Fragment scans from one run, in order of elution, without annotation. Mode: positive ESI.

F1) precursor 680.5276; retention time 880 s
231.142:11
350.257:59
350.759:25
351.260:7
353.265:100
354.269:17
387.241:2
515.395:27
515.897:17
516.399:6

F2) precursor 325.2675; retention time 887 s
95.034:5
108.041:3
122.057:3
207.158:14
208.162:3
239.148:10
251.172:13
294.228:5
325.270:100

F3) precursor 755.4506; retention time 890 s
168.056:3
212.200:7
283.121:5
338.163:26
339.166:4
352.179:6
356.173:57
357.177:7
370.190:17
395.183:4
569.324:4
755.457:100

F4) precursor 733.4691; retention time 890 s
212.201:27
226.216:7
316.180:59
317.184:11
330.196:25
334.193:22
348.207:15
360.184:17
374.196:6
417.264:5
446.256:36
447.260:8
460.271:100
461.273:23
571.376:37
572.383:9
585.391:37
586.394:11

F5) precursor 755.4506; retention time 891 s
212.200:5
283.121:6
338.161:22
352.179:8
356.173:46
357.178:9
370.189:18
569.323:3
755.458:100

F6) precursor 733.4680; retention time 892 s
127.111:4
212.201:21
222.129:6
226.217:8
316.180:55
317.184:6
330.196:25
331.197:6
334.192:18
348.206:11
360.181:18
374.196:6
431.362:14
446.255:43
447.259:8
460.271:100
461.274:21
571.376:34
585.392:51
586.396:13

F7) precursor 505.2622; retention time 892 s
123.117:8
124.112:27
136.052:100
137.054:5
138.049:23
162.067:4
218.130:4
505.266:40

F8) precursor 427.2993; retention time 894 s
81.070:5
102.091:9
123.118:13
145.050:7
202.105:15
311.296:8
326.268:13
326.770:9
427.302:100

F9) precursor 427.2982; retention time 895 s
81.070:3
102.091:8
123.116:8
145.049:9
202.108:15
311.293:7
326.269:11
326.772:7
427.303:100

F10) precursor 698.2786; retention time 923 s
131.084:4
159.116:100
160.119:10
174.140:16
393.085:4
433.117:13
551.196:9
607.258:8
622.282:34
623.285:10
635.287:10
698.283:18

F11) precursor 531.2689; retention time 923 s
119.085:100
120.088:9
133.065:13
263.129:6
531.274:11

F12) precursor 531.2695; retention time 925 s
119.085:100
120.089:12
133.064:13
263.128:5
531.275:6

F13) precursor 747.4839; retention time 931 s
204.086:8
212.201:15
222.097:5
240.232:22
272.179:4
316.181:59
317.184:9
330.196:7
334.192:19
344.212:45
345.216:6
348.207:4
358.228:5
360.181:13
362.222:21
376.235:4
388.213:12
416.257:4
431.280:4
434.269:5
446.255:100
447.259:22
462.300:4
474.287:94
475.288:21
599.407:93
600.410:31
601.411:5

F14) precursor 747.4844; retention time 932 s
204.086:5
212.200:14
240.231:17
316.180:55
317.184:9
330.196:5
334.191:16
344.211:45
345.215:7
348.206:4
358.227:5
360.181:12
362.222:16
376.237:4
385.238:3
388.213:12
403.249:4
416.256:5
431.281:3
434.267:4
444.289:3
446.255:100
447.258:19
474.286:89
475.289:20
599.407:88
600.409:28
601.412:4

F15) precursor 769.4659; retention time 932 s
106.062:2
168.057:4
212.201:3
231.052:2
240.232:3
283.120:3
311.151:2
338.162:23
339.166:3
351.183:2
356.173:35
357.177:5
366.194:19
367.197:3
384.204:33
385.208:5
395.184:3
423.216:2
424.234:3
452.266:2
468.237:2
486.248:3
496.268:2
514.279:3
555.305:3
583.337:2
696.419:5
769.472:100

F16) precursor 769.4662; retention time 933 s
106.062:4
168.057:4
212.200:5
231.052:3
240.231:4
283.120:4
311.151:3
338.162:43
339.164:6
351.181:3
356.173:49
357.175:8
366.193:37
367.197:6
384.204:46
385.207:8
395.184:5
423.214:4
424.234:5
425.233:3
452.267:4
468.235:5
486.246:5
514.278:4
555.305:4
583.336:3
696.420:7
769.472:100

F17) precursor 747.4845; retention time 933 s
204.086:5
212.200:13
240.232:18
272.180:3
316.180:54
317.184:7
330.195:7
334.191:14
344.211:45
345.215:7
348.206:4
358.227:6
360.181:11
362.222:17
376.237:4
385.237:4
388.213:12
403.249:5
416.257:5
431.279:4
434.268:4
446.254:100
447.257:19
474.285:88
475.288:20
599.406:83
600.409:28
601.411:4

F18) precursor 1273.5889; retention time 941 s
581.243:14
582.247:4
637.306:100
638.309:34
639.312:7
1273.603:40

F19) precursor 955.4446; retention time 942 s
286.261:4
525.180:2
581.243:30
582.246:9
583.251:2
637.305:100
638.309:37
639.312:8

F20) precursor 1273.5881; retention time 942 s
581.242:14
582.246:4
637.305:100
638.309:33
639.311:7
1273.601:33

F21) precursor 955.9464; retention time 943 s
525.180:3
581.243:30
582.246:9
637.305:100
638.308:35
639.312:7

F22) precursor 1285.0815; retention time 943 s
581.243:12
582.245:4
637.305:100
638.309:33
639.313:8
659.287:67
660.290:25
661.294:4
966.438:9
966.943:11
967.443:7
967.949:3
1273.603:41
1274.605:33
1275.606:11
1285.089:17

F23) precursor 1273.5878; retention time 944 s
581.243:19
582.246:5
637.305:100
638.309:41
639.312:8
1273.602:28

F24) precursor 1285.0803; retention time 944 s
581.244:11
582.245:3
637.305:100
638.308:38
639.310:8
659.287:70
660.289:26
661.293:4
966.448:12
966.946:14
967.445:8
967.948:4
974.425:2
1273.602:42
1274.604:30
1275.608:13
1276.609:4
1285.093:26

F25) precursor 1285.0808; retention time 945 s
581.243:9
582.250:3
637.306:100
638.309:35
639.313:8
643.293:3
659.287:72
660.291:28
661.291:6
966.445:11
966.947:15
967.447:7
967.948:3
1273.601:45
1274.604:34
1275.606:10
1276.612:3
1285.091:25

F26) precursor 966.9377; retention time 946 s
213.209:28
268.265:5
283.275:11
298.261:6
300.277:100
301.280:17
330.275:15
331.277:4
581.242:32
582.248:10
637.305:89
638.310:33
639.312:6
659.287:65
660.292:20
661.294:5
966.946:67

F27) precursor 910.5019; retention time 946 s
73.052:2
86.060:3
114.091:3
156.138:4
157.145:35
158.149:4
189.136:5
201.159:2
212.200:3
214.180:3
227.211:16
228.216:2
244.214:100
245.217:13
274.212:16
275.215:3
581.243:4
637.305:6
638.308:2
784.399:3
784.898:2
910.510:3

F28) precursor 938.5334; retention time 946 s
73.052:4
86.060:4
142.122:6
185.177:40
186.180:4
217.168:2
229.190:3
240.231:3
242.211:4
255.243:19
256.246:3
270.231:3
272.245:100
273.248:17
302.243:16
303.247:2
581.242:4
637.304:6
638.310:2
908.542:2
938.539:3

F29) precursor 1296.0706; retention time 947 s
637.305:5
659.287:100
659.789:4
660.290:36
661.292:8
974.933:2
977.434:19
977.937:20
978.438:12
978.937:5
1292.569:4
1293.079:6
1293.580:7
1294.088:5
1296.085:37

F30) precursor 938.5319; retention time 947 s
73.052:4
86.060:3
142.122:6
185.177:37
186.180:4
217.167:2
229.190:3
240.232:4
242.211:4
255.242:17
256.246:3
270.229:2
272.245:100
273.248:15
302.243:16
303.246:3
581.243:4
637.305:5
908.544:3
938.539:3

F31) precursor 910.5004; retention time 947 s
86.060:3
100.075:2
114.091:3
156.137:3
157.145:36
158.149:3
189.135:4
201.159:3
212.200:3
214.180:3
227.211:16
228.214:2
244.214:100
245.217:13
274.212:16
275.214:3
581.243:4
637.304:6
638.310:2
784.397:3
784.899:2
910.508:3

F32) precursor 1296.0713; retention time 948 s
637.306:5
659.287:100
659.790:3
660.290:36
661.294:7
974.940:3
975.446:3
977.434:20
977.936:22
978.437:13
978.940:6
1292.568:3
1293.074:6
1293.580:8
1294.085:4
1296.082:38

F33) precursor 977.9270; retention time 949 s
637.304:6
659.286:100
660.290:35
661.294:7
974.426:2
974.930:6
975.445:5
975.939:3
977.935:96

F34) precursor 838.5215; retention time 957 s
184.169:3
212.201:6
234.183:3
255.090:3
283.120:7
298.144:3
326.177:7
328.142:13
329.143:2
356.173:22
357.178:3
397.200:6
415.212:3
425.232:7
426.237:2
443.243:6
492.273:3
510.283:3
565.327:3
583.338:8
611.371:3
652.395:13
653.399:4
680.429:5
765.479:6
836.513:2
838.531:100

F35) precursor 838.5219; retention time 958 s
184.169:2
212.200:5
234.182:3
255.088:4
283.121:8
298.144:4
326.175:8
328.141:13
338.163:2
356.173:22
357.177:3
397.198:5
415.211:3
425.231:9
426.234:2
443.243:5
492.274:3
510.283:3
565.327:2
583.337:7
584.340:3
611.369:4
652.395:11
653.398:4
680.426:5
765.476:6
766.477:2
838.531:100

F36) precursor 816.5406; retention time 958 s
184.169:7
212.200:25
213.204:4
244.148:2
272.179:3
288.149:58
289.152:7
290.191:4
306.160:12
316.180:100
317.184:15
334.191:27
335.194:5
357.207:4
360.182:3
375.216:4
385.239:7
403.248:7
543.344:97
544.347:26
545.350:4
571.375:45
572.379:13

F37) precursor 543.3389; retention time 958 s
127.112:11
144.139:11
176.085:6
184.169:10
194.095:7
204.118:5
212.201:20
222.128:7
226.139:8
244.147:6
272.180:6
288.149:28
306.159:8
316.181:19
334.191:7
543.343:100

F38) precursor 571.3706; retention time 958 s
86.095:6
127.111:17
144.137:11
179.127:8
186.107:11
204.116:8
212.200:39
213.203:6
222.128:12
223.142:8
244.214:6
254.170:12
272.180:14
272.246:8
290.189:9
296.194:23
316.181:48
334.191:18
385.239:7
403.251:11
571.375:100

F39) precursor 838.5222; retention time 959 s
184.167:3
212.200:7
234.182:4
255.089:6
283.120:12
298.143:7
326.175:12
328.141:19
329.144:3
338.163:3
356.172:34
357.175:5
397.200:10
415.210:4
425.231:17
426.233:3
443.242:8
492.272:4
510.283:4
565.326:4
583.337:12
584.341:3
611.368:4
652.395:17
653.398:5
680.428:6
765.477:7
838.530:100

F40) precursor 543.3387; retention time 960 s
127.112:12
128.107:4
144.137:7
176.087:5
184.169:10
186.107:4
194.097:7
212.200:21
222.128:8
226.136:5
244.148:8
262.159:5
288.150:27
289.151:5
290.189:7
306.160:6
316.181:16
334.191:6
543.344:100

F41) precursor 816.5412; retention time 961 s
184.169:7
212.200:25
213.203:3
272.180:3
288.149:60
289.152:6
290.190:3
306.160:13
307.162:2
316.181:100
317.183:13
334.192:30
335.194:4
357.207:3
375.217:4
385.239:5
403.249:8
543.344:97
544.347:25
545.351:4
571.375:47
572.378:14

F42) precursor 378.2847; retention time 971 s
95.085:7
112.028:16
131.001:28
223.049:9
323.225:13
341.235:20
378.288:100

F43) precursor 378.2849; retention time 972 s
95.086:10
112.028:21
121.033:8
131.002:38
149.013:8
223.048:15
267.268:8
323.224:22
341.237:19
341.303:14
359.248:10
378.288:100

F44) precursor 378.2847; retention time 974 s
95.086:8
109.100:6
112.028:20
131.001:37
149.012:12
223.048:11
245.157:8
267.266:6
323.226:25
341.238:17
341.306:12
359.246:14
376.258:8
378.288:100

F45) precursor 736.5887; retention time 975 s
245.158:3
378.289:24
378.790:11
379.292:4
381.297:100
382.301:18
557.443:14
557.945:9
558.446:3

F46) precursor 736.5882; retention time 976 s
245.158:3
378.289:23
378.790:12
379.292:3
381.297:100
382.300:18
557.442:15
557.944:12
558.447:4

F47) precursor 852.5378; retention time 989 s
212.201:4
269.103:3
283.122:5
326.177:8
342.157:9
356.173:14
425.232:7
597.354:8
666.410:11
680.427:4
852.546:100

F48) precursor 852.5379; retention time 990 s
212.201:4
269.104:4
283.120:5
326.175:5
342.157:9
356.173:16
425.232:4
597.349:6
666.410:9
852.545:100

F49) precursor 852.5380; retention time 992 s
212.200:5
326.173:5
356.172:13
443.244:6
666.412:6
779.489:6
852.546:100

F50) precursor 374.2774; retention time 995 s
82.065:4
118.041:100
120.039:23
374.283:18

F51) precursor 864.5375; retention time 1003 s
210.185:2
212.199:5
232.166:2
234.183:3
281.104:2
283.120:5
324.159:3
326.175:6
354.158:9
356.173:16
357.175:2
423.217:4
425.232:7
443.242:6
609.354:8
611.369:4
678.412:10
679.413:4
680.425:7
791.494:4
792.497:2
864.546:100

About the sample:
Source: Burkholderia
Mass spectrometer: impact
Run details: strain: Burkholderia cenocepacia K56-2; extract: ethyl acetate; medium: LB; time: 48 h
Project: Burkholderia trimethoprim LB
